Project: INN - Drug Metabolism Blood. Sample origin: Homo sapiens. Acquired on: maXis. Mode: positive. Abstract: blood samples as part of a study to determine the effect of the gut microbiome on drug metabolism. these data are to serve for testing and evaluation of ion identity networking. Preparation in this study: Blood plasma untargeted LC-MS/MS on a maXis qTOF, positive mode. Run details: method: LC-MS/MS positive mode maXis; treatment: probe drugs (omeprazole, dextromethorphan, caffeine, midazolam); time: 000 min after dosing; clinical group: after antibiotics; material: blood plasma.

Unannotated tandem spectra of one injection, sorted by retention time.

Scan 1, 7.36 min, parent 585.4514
strong (>30%): 585.4507
medium (5-30%): 282.2732 325.3405 583.3442 97.1005 540.7498 385.7334 583.5170 515.2369 583.5507

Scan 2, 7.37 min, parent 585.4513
strong (>30%): 585.4543
medium (5-30%): 583.5386 178.9768 235.1390 364.8773
weak (<5%): 305.0895 410.7793 166.1175 252.8753 530.3882

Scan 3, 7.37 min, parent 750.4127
strong (>30%): 709.3823 711.3785 710.3903 712.3884
medium (5-30%): 693.3383 695.3536 631.4284 184.8895 219.0943 748.6774

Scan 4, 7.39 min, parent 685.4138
strong (>30%): 316.2935 158.9641 158.9963 556.1697 551.3512 82.9440 106.9636 683.4404 311.1414 272.9295

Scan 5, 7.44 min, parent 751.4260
strong (>30%): 709.3823 710.3886
medium (5-30%): 711.3920 693.3508 712.3828 471.1558 547.3866 487.1900 696.3591 275.9445

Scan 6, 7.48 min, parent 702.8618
strong (>30%): 226.9516 158.9652 430.9128 498.9097
medium (5-30%): 577.4094 654.9457 261.8836 227.9636 200.9501 427.8978

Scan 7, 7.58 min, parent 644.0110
strong (>30%): 644.0093
medium (5-30%): 507.7091 583.6328 245.8727 278.8704 206.9328 240.8537 416.7971 342.7700 376.7315
